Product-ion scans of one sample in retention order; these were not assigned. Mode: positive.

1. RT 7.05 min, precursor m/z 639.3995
mz_values <- c(89.0615, 121.0666, 133.0889, 177.1151, 247.2118, 291.2368, 636.3891, 636.8901, 637.3902, 639.3990)
intensity_values <- c(5, 5, 7, 3, 4, 3, 9, 6, 3, 100)

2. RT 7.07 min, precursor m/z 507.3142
mz_values <- c(89.0612, 121.0662, 133.0887, 247.2133, 407.2098, 495.2626, 504.3060, 504.8083, 505.3105, 507.3156)
intensity_values <- c(3, 7, 10, 4, 4, 4, 13, 11, 8, 100)

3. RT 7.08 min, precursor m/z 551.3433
mz_values <- c(89.0617, 121.0675, 133.0888, 177.1147, 247.2123, 407.2151, 548.3313, 548.8365, 549.3353, 551.3430)
intensity_values <- c(11, 6, 10, 5, 6, 3, 11, 8, 5, 100)

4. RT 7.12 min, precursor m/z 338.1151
mz_values <- c(105.0351, 197.0141, 215.0275, 338.1141)
intensity_values <- c(27, 17, 19, 100)

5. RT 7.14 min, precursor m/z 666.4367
mz_values <- c(89.0618, 133.0878, 144.0795, 166.0931, 177.1148, 261.2272, 305.2567, 663.4762, 664.4847, 666.4313)
intensity_values <- c(12, 17, 8, 5, 10, 8, 5, 59, 23, 100)

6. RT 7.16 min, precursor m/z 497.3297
mz_values <- c(89.0623, 133.0894, 177.1126, 221.1473, 357.2402, 433.2010, 494.3216, 494.8250, 495.2983, 497.3325)
intensity_values <- c(6, 11, 4, 3, 3, 4, 18, 11, 11, 100)

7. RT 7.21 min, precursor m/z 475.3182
mz_values <- c(89.0607, 116.0531, 172.1203, 251.0832, 472.3079, 472.8108, 473.3172, 473.3574, 473.8130, 475.3179)
intensity_values <- c(5, 3, 4, 3, 14, 14, 5, 20, 3, 100)

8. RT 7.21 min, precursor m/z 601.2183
mz_values <- c(89.0615, 133.0889, 177.1183, 233.0838, 365.1470, 381.1028, 382.1085, 479.1770, 599.3719, 601.2172)
intensity_values <- c(4, 4, 3, 16, 3, 20, 2, 9, 2, 100)

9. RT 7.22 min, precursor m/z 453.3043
mz_values <- c(89.0615, 133.0895, 149.0633, 177.1154, 207.0613, 251.0866, 450.2940, 450.7964, 451.2931, 453.3023)
intensity_values <- c(8, 12, 10, 7, 4, 5, 44, 14, 9, 100)

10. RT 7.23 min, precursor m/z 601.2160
mz_values <- c(89.0611, 133.0884, 177.1173, 233.0830, 234.0867, 381.1026, 382.1057, 479.1779, 480.1805, 601.2164)
intensity_values <- c(3, 4, 3, 18, 2, 19, 5, 12, 6, 100)

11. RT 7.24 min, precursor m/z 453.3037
mz_values <- c(89.0613, 133.0880, 149.0648, 251.0822, 277.1035, 289.1687, 450.2937, 450.7956, 451.2926, 453.3027)
intensity_values <- c(7, 6, 3, 5, 4, 3, 31, 15, 6, 100)

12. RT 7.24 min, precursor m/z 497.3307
mz_values <- c(89.0635, 133.0882, 144.0821, 166.0962, 177.1187, 197.0150, 494.3206, 494.8221, 495.3071, 497.3301)
intensity_values <- c(4, 8, 3, 2, 6, 2, 15, 7, 5, 100)

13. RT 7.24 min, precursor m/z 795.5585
mz_values <- c(89.0617, 133.0875, 337.1120, 792.4949, 793.5411, 795.5602)
intensity_values <- c(1, 1, 1, 1, 1, 100)

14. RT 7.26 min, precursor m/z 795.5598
mz_values <- c(89.0620, 133.0888, 792.6078, 793.4844, 793.5564, 795.5586)
intensity_values <- c(1, 1, 1, 1, 1, 100)

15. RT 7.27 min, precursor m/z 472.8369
mz_values <- c(87.0442, 89.0588, 133.0886, 144.0790, 166.0935, 172.1208, 177.1154, 207.0599, 261.1207, 470.2944)
intensity_values <- c(40, 78, 100, 50, 33, 33, 34, 30, 27, 51)

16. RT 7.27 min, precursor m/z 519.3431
mz_values <- c(89.0618, 133.0885, 144.0802, 177.1126, 289.1666, 411.1442, 516.3330, 516.8383, 517.3817, 519.3425)
intensity_values <- c(4, 5, 2, 4, 2, 2, 7, 4, 100, 88)

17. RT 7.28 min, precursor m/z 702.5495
mz_values <- c(85.1038, 89.0614, 99.1186, 133.0884, 177.1163, 221.1431, 271.2675, 685.5228, 686.5283, 702.5483)
intensity_values <- c(14, 53, 12, 100, 46, 14, 13, 31, 18, 51)

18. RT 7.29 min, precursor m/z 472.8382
mz_values <- c(89.0608, 102.0702, 116.0550, 133.0863, 172.1194, 177.1171, 233.0717, 251.0849, 261.1106, 333.1938)
intensity_values <- c(73, 22, 48, 100, 38, 50, 29, 32, 28, 23)

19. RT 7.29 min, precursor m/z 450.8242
mz_values <- c(89.0612, 133.0902, 149.0612, 179.0025, 215.0274, 251.0863, 277.1007, 321.1291, 407.0644, 428.2781)
intensity_values <- c(100, 43, 51, 36, 27, 38, 24, 29, 59, 48)

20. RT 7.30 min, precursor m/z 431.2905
mz_values <- c(89.0604, 133.0876, 149.0637, 207.0575, 233.0747, 277.1064, 428.2761, 428.7821, 429.3269, 431.2875)
intensity_values <- c(6, 4, 7, 5, 5, 3, 19, 19, 100, 40)

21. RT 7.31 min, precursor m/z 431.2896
mz_values <- c(89.0625, 105.0364, 197.0159, 215.0279, 277.0990, 406.2629, 428.2823, 428.7847, 429.3263, 431.2874)
intensity_values <- c(9, 10, 9, 10, 11, 10, 43, 35, 100, 71)

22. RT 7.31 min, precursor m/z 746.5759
mz_values <- c(89.0611, 117.0939, 133.0887, 177.1149, 183.2133, 221.1423, 271.2711, 729.5500, 730.5520, 746.5753)
intensity_values <- c(36, 12, 100, 50, 12, 13, 11, 22, 9, 52)

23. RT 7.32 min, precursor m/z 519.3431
mz_values <- c(89.0618, 133.0888, 144.0799, 166.0939, 177.1160, 333.1968, 516.3348, 516.8368, 517.3803, 519.3436)
intensity_values <- c(3, 6, 3, 4, 4, 3, 7, 9, 13, 100)

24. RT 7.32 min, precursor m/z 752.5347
mz_values <- c(751.5318, 752.5359)
intensity_values <- c(100, 38)

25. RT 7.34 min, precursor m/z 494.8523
mz_values <- c(71.0871, 85.1025, 89.0616, 133.0883, 144.0806, 166.0923, 177.1162, 221.1437, 333.1965, 492.3139)
intensity_values <- c(9, 13, 100, 71, 19, 10, 34, 15, 27, 17)

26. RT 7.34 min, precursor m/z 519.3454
mz_values <- c(89.0613, 133.0886, 144.0804, 166.0956, 177.1147, 333.1912, 516.3343, 516.8381, 517.3809, 519.3436)
intensity_values <- c(5, 5, 3, 3, 4, 2, 9, 9, 89, 100)

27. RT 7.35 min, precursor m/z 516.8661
mz_values <- c(89.0616, 133.0886, 144.0785, 177.1151, 289.1712, 333.1969, 481.2778, 514.3195, 514.8237, 515.3137)
intensity_values <- c(87, 100, 32, 42, 20, 27, 22, 64, 38, 25)

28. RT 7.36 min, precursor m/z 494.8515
mz_values <- c(71.0870, 89.0620, 102.0701, 133.0886, 177.1134, 289.1652, 333.1971, 340.2288, 419.2354, 493.3261)
intensity_values <- c(26, 61, 19, 100, 29, 20, 36, 18, 22, 18)

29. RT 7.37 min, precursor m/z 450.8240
mz_values <- c(89.0610, 133.0868, 144.0799, 149.0607, 177.1140, 251.0868, 267.0604, 296.2008, 333.2024, 377.2166)
intensity_values <- c(95, 100, 33, 27, 66, 35, 34, 30, 26, 25)

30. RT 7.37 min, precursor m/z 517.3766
mz_values <- c(89.0625, 133.0867, 144.0782, 177.1164, 461.3041, 514.3286, 514.8195, 515.3240, 515.3631, 517.3805)
intensity_values <- c(3, 3, 2, 4, 2, 2, 2, 2, 2, 100)

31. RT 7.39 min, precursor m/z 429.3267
mz_values <- c(71.0874, 89.0610, 133.0901, 207.0608, 233.0755, 251.0847, 285.0736, 406.2632, 407.0611, 429.3266)
intensity_values <- c(2, 2, 2, 2, 2, 2, 2, 3, 2, 100)

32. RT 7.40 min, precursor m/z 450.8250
mz_values <- c(71.0859, 89.0609, 133.0865, 215.0298, 251.0831, 277.1008, 333.1964, 407.0717, 428.2791, 435.2349)
intensity_values <- c(47, 97, 100, 46, 82, 43, 79, 47, 85, 39)

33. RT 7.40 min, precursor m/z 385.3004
mz_values <- c(161.0662, 205.0936, 207.0558, 233.0725, 251.0849, 277.1007, 293.1521, 321.1312, 362.2339, 385.3003)
intensity_values <- c(2, 3, 3, 3, 6, 6, 3, 2, 3, 100)

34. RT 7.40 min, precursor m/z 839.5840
mz_values <- c(89.0620, 133.0885, 177.1171, 835.6264, 836.6352, 839.5858)
intensity_values <- c(1, 2, 1, 1, 1, 100)

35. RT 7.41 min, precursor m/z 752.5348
mz_values <- c(751.3378, 751.5311, 752.5355)
intensity_values <- c(1, 100, 38)

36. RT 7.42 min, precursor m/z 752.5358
mz_values <- c(751.5321, 752.5353)
intensity_values <- c(100, 41)

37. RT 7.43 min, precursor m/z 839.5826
mz_values <- c(133.0859, 177.1150, 501.2719, 707.4979, 835.6409, 836.6296, 839.5859)
intensity_values <- c(1, 1, 2, 1, 1, 1, 100)

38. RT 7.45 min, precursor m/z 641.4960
mz_values <- c(85.1031, 89.0621, 133.0874, 177.1161, 325.1521, 325.2046, 326.2094, 327.2141, 337.1114, 338.1143)
intensity_values <- c(4, 19, 31, 13, 4, 100, 16, 3, 72, 11)

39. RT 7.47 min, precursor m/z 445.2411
mz_values <- c(177.0320, 179.0718, 259.0389, 315.1038, 333.1141, 343.1705, 371.1670, 389.1773, 443.3432, 445.2411)
intensity_values <- c(4, 14, 13, 15, 9, 4, 4, 21, 100, 49)

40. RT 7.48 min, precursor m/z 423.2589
mz_values <- c(134.9866, 152.9978, 162.9825, 163.9861, 171.0092, 180.9934, 181.9969, 199.0041, 237.0574, 311.1312)
intensity_values <- c(10, 40, 30, 1, 1, 100, 4, 16, 4, 1)

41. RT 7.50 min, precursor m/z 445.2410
mz_values <- c(177.0314, 179.0713, 259.0392, 315.1030, 333.1136, 343.1711, 371.1667, 389.1774, 443.3430, 445.2412)
intensity_values <- c(4, 18, 15, 17, 11, 4, 4, 25, 100, 54)

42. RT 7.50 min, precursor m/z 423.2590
mz_values <- c(134.9866, 152.9977, 154.0009, 162.9821, 163.9858, 171.0087, 180.9931, 181.9965, 199.0044, 237.0574)
intensity_values <- c(11, 46, 2, 35, 1, 2, 100, 5, 16, 4)

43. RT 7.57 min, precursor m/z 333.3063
mz_values <- c(105.0345, 149.0627, 150.0664, 197.0154, 215.0253)
intensity_values <- c(18, 100, 6, 3, 7)

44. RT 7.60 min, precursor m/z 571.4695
mz_values <- c(89.0613, 133.0887, 134.0920, 177.1147, 183.2138, 221.1425, 327.2097, 337.1110, 371.2351, 553.4417)
intensity_values <- c(63, 100, 11, 40, 13, 8, 9, 14, 28, 14)

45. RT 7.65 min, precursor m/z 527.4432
mz_values <- c(85.1028, 89.0613, 133.0884, 177.1141, 283.1810, 327.2064, 337.2141, 525.3025, 525.3595, 525.8622)
intensity_values <- c(10, 49, 76, 25, 8, 25, 7, 12, 100, 72)

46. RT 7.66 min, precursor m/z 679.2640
mz_values <- c(184.0755, 243.1047, 337.1105, 338.1141, 339.1197, 365.0818, 365.1417, 366.1450, 367.1525, 677.4931)
intensity_values <- c(2, 1, 55, 12, 1, 3, 100, 21, 3, 48)

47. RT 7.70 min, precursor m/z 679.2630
mz_values <- c(184.0735, 337.1094, 338.1135, 365.1417, 366.1443, 367.1468, 677.3798, 677.4907)
intensity_values <- c(1, 56, 10, 100, 27, 2, 2, 52)

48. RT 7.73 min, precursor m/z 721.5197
mz_values <- c(133.0863, 177.1133, 719.4830, 721.5178)
intensity_values <- c(6, 7, 5, 100)

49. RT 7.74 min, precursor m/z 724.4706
mz_values <- c(133.0862, 149.0638, 721.5190, 722.4454, 722.5203, 724.4699)
intensity_values <- c(5, 6, 100, 6, 45, 60)

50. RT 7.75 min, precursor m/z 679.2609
mz_values <- c(133.0892, 184.0776, 337.1107, 338.1133, 339.1203, 365.1436, 366.1458, 367.1512, 377.2181, 677.4925)
intensity_values <- c(2, 3, 46, 11, 1, 100, 21, 3, 1, 28)

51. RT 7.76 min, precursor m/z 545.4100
mz_values <- c(233.0827, 337.1110, 338.1150, 545.4114)
intensity_values <- c(3, 21, 4, 100)

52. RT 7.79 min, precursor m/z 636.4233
mz_values <- c(133.0873, 337.1121, 377.2200, 633.4655, 634.4713, 636.4182)
intensity_values <- c(9, 6, 3, 100, 37, 73)

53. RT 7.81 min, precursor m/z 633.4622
mz_values <- c(133.0857, 337.1099, 633.4649)
intensity_values <- c(3, 4, 100)

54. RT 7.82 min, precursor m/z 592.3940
mz_values <- c(133.0906, 337.1077, 589.4380, 589.8839, 590.3643, 590.4412, 592.3940)
intensity_values <- c(3, 5, 100, 3, 3, 32, 52)

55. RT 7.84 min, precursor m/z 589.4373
mz_values <- c(89.0610, 133.0832, 177.1186, 337.1115, 558.0203, 559.0266, 586.0561, 589.4384)
intensity_values <- c(2, 3, 3, 5, 5, 2, 2, 100)

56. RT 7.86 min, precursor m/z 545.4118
mz_values <- c(133.0860, 233.0803, 337.1110, 338.1136, 545.4112)
intensity_values <- c(3, 3, 22, 6, 100)

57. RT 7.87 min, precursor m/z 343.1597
mz_values <- c(105.0353, 106.0374, 149.0618, 163.0780, 164.0826, 179.0038)
intensity_values <- c(100, 5, 5, 94, 15, 5)

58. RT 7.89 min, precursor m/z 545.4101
mz_values <- c(233.0813, 337.1075, 338.1123, 505.3494, 545.4113)
intensity_values <- c(7, 26, 7, 3, 100)

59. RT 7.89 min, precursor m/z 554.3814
mz_values <- c(117.0927, 337.1119, 551.3829, 554.3809)
intensity_values <- c(5, 5, 5, 100)

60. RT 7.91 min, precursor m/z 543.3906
mz_values <- c(117.0937, 133.0859, 175.1410, 233.0794, 337.1092)
intensity_values <- c(60, 37, 24, 42, 100)

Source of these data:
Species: Homo sapiens
Instrument: maXis
Preparation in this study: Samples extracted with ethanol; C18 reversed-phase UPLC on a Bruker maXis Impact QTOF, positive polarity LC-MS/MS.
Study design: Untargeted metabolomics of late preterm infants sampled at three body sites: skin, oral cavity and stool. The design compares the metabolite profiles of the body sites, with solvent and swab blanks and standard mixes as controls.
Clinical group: healthy late preterm infant
Material: feces
Method: C18 RP-UPLC maXis Impact positive mode
